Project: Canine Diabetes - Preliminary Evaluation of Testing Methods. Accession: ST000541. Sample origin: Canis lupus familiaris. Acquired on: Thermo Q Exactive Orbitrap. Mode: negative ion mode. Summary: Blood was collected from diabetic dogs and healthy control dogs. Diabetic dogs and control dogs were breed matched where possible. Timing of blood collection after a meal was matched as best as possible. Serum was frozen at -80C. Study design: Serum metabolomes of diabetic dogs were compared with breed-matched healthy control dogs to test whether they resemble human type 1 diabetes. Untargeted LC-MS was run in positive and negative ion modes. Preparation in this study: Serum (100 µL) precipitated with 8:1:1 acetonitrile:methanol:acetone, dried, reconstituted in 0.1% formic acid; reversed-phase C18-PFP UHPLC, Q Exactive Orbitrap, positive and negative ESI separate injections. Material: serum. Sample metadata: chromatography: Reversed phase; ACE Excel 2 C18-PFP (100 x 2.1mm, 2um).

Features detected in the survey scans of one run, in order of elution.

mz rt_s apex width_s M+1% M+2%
216.0559 70 8.2e4 1 - -
240.0988 70 9.4e4 2 - -
208.9536 70 8.8e4 1 - -
88.8997 70 8.2e4 2 - -
235.0389 70 4.4e5 2 - -
275.0519 70 1.6e5 2 - -
228.9964 70 6.0e4 4 - -
161.0091 70 2.0e5 4 - -
188.0562 70 1.2e5 2 - -
158.0456 70 1.1e5 2 - -
74.0241 70 1.1e5 3 - -
270.9074 70 6.3e4 1 - -
236.0597 70 6.3e4 2 - -
89.0754 71 8.7e4 2 - -
88.9654 71 2.3e5 4 - -
220.9756 71 1.4e5 4 - -
88.9507 71 6.3e4 2 - -
232.9389 71 2.4e5 5 - -
224.9991 71 1.1e5 3 - -
323.0071 71 6.7e4 2 - -
195.8108 71 6.5e4 3 - -
148.9799 71 2.7e5 5 - -
82.9714 71 1.5e5 6 - -
93.0075 71 1.4e5 14 - -
330.9955 71 1.3e5 3 - -
197.8078 71 9.7e4 1 - -
269.0251 72 1.7e5 5 - -
202.9778 72 1.2e5 5 - -
251.0770 72 1.1e5 5 - -
228.0487 72 7.6e4 3 - -
129.0167 72 4.9e5 5 - -
158.0150 72 1.1e5 5 - -
202.0049 72 1.1e5 4 - -
112.0039 72 9.1e4 2 - -
232.9748 72 3.8e5 5 - -
269.0876 72 2.4e5 4 - -
306.9980 72 2.2e5 5 - -
117.0386 72 8.4e4 3 - -
208.9831 72 8.1e4 5 - -
258.0592 72 6.7e4 1 - -
